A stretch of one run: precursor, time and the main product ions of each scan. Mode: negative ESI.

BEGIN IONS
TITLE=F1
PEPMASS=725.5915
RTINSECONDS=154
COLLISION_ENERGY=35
279.2336 100
296.0323 12
125.1469 10
183.8685 9
560.7637 9
430.3963 9
END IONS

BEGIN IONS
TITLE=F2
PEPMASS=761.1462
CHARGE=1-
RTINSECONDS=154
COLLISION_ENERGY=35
225.0061 100
299.0245 95
223.0271 58
357.0128 37
740.2318 29
125.0393 28
165.0399 26
178.1156 24
91.0214 21
121.9064 21
114.0877 16
95.0452 13
END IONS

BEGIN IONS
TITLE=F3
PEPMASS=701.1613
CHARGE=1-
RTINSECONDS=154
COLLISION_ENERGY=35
223.0284 100
91.0219 61
299.0259 59
233.9187 59
176.0642 55
503.4953 53
92.1001 49
154.8752 45
107.1351 44
END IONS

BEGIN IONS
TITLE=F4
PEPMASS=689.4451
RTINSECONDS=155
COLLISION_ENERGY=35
553.3354 100
113.0599 92
277.1262 84
80.0629 82
646.0737 76
643.3854 74
241.0902 71
625.1533 71
528.0790 70
660.0499 69
169.0022 65
END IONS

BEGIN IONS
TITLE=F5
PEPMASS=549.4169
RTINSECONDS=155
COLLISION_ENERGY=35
549.4170 100
420.3554 12
253.9637 10
334.8295 9
168.0075 9
END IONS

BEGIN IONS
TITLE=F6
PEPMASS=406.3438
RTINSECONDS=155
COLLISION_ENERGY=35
332.2687 100
80.9647 61
191.2472 36
227.1731 36
246.2819 35
82.0849 32
168.9905 30
221.2236 30
155.9962 29
END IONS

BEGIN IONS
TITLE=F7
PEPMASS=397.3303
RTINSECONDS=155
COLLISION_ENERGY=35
260.8720 100
333.0721 54
351.0828 45
379.3208 30
394.9721 20
395.7579 19
215.9290 18
END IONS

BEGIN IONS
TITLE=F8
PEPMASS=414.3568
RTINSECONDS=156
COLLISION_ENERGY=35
301.2542 100
168.8222 92
114.1065 91
344.7896 79
END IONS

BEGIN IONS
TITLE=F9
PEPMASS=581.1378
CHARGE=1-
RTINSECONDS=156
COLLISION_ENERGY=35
223.0272 100
91.0216 40
239.0584 39
165.0400 22
313.0768 9
149.0088 7
297.0453 6
93.0008 5
END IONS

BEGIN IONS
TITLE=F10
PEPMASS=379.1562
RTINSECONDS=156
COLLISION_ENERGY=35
174.9551 100
146.9602 39
379.1567 28
242.9422 18
116.9278 17
99.9252 5
288.1323 4
END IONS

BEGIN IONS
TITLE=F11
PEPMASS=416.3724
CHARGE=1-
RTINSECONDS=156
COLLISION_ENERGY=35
262.0860 100
84.0085 56
370.2945 42
143.0496 27
120.1498 15
126.9949 14
149.0855 12
69.0921 11
298.8611 11
69.0835 11
106.8573 10
END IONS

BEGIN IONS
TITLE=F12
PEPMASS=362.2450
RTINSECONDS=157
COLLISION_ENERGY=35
61.9878 100
107.0910 45
304.9226 39
138.9814 38
357.1436 36
65.0320 35
65.9062 35
131.8759 35
146.0244 35
199.8504 33
136.8957 33
61.0874 32
END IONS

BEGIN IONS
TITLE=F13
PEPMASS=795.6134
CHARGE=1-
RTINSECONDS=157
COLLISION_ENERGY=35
419.3512 100
721.9890 11
442.1910 8
339.6578 7
355.9494 7
501.9764 7
168.9847 6
154.1627 6
141.9565 6
101.1413 5
END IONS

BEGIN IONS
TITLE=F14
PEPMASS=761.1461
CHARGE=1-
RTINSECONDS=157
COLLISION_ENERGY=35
299.0252 100
165.0398 91
225.0065 78
345.9061 65
357.0112 64
371.3346 62
305.0607 61
213.1306 60
577.4990 57
489.8812 55
322.2002 55
699.5905 55
344.4011 51
167.9961 50
187.7855 48
190.7932 48
160.8841 47
121.1152 44
104.0516 34
95.0419 27
END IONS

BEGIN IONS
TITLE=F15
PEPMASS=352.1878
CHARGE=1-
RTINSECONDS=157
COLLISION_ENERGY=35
173.4073 100
298.9812 13
149.1031 13
166.3953 11
158.0990 11
99.6104 11
END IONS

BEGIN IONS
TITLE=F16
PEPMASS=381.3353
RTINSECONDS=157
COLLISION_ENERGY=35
381.3358 100
176.9000 13
244.8863 7
96.9533 6
288.7932 6
304.3170 6
124.9776 5
END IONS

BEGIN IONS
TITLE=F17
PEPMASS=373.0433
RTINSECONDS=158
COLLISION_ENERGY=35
357.0132 100
174.9552 92
327.2902 64
315.1797 56
240.9643 47
302.2690 43
304.9132 42
85.9103 41
END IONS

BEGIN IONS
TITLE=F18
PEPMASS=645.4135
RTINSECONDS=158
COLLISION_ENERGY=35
557.3983 100
449.3407 42
87.0083 15
542.3746 14
448.3332 8
546.1009 6
566.5270 6
374.2350 5
580.2746 5
241.9682 5
588.5192 5
253.7963 5
79.9176 5
168.8582 5
79.9917 5
END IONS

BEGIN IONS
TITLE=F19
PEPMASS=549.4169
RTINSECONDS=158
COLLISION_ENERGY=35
549.4177 100
213.1613 19
241.8817 17
344.2095 17
531.6614 16
END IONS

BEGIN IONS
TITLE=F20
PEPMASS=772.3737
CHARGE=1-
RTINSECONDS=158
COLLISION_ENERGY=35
594.3805 100
462.2834 89
100.9328 89
158.9744 87
726.4767 47
115.9198 45
581.2428 28
153.8680 27
366.9349 27
293.8646 26
175.8006 25
295.8687 25
124.8666 20
103.1214 14
86.0760 12
END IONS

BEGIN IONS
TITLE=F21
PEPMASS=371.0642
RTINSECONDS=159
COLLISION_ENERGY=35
223.0271 100
112.9850 59
64.0556 54
330.1247 53
77.0716 49
242.2877 47
109.0577 45
247.8525 44
107.0347 43
END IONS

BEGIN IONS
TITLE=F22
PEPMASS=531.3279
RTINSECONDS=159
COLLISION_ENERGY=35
419.3513 100
174.9551 9
243.7735 7
269.9529 7
81.0009 7
183.0593 7
307.7262 6
257.2751 6
213.9536 6
192.2274 5
103.1294 5
END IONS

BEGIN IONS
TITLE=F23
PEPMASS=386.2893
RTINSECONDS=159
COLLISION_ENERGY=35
173.4102 100
147.3088 85
147.3195 59
173.4008 59
112.9851 40
147.3279 37
147.2999 33
147.3367 26
147.2915 23
94.8188 23
99.5757 20
161.3800 20
70.5756 20
90.8988 20
112.9255 20
END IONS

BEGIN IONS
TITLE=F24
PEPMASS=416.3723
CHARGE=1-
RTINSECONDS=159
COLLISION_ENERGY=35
370.2949 100
262.0862 82
84.0086 59
255.0048 32
125.1532 32
189.2099 31
296.0711 29
END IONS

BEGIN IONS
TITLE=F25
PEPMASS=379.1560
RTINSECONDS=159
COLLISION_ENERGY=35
174.9551 100
146.9604 34
242.9424 18
379.1562 15
116.9277 11
252.0090 4
352.8760 4
END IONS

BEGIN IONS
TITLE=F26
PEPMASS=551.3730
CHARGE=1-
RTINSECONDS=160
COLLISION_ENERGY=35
492.3442 100
177.1022 16
269.7739 15
285.0896 14
270.9586 14
END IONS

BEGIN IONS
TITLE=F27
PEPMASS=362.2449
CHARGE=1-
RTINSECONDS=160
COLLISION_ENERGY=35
61.9879 100
125.1106 52
240.0190 46
99.0672 42
149.0720 39
131.0704 38
125.1156 38
231.2247 37
143.0686 37
255.9142 37
210.2216 36
END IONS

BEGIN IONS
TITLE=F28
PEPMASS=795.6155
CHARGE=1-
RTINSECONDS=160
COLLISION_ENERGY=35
419.3510 100
227.9584 10
636.4307 10
171.9851 10
642.7825 9
605.1866 9
460.4067 9
750.6592 9
124.8839 8
424.7953 8
341.1680 8
627.6674 8
374.2507 8
290.0168 8
173.1730 7
179.2121 7
111.9902 5
99.8644 5
END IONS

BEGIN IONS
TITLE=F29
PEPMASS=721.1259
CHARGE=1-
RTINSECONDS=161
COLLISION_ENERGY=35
577.3817 100
474.3441 88
129.0676 85
290.0427 85
645.1060 85
86.0654 83
283.0382 83
284.9059 81
END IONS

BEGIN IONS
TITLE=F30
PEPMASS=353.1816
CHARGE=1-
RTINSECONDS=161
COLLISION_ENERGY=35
278.9984 100
111.9145 98
99.8795 91
END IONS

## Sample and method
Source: Homo sapiens
MS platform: Obitrap ID-X Tribrid
Material: tibial bone
Time: 790 days post-mortem
Clinical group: deceased body donor
Decomposition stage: Skeletonised
Method: HILIC, negative ESI, metabolomics
Study: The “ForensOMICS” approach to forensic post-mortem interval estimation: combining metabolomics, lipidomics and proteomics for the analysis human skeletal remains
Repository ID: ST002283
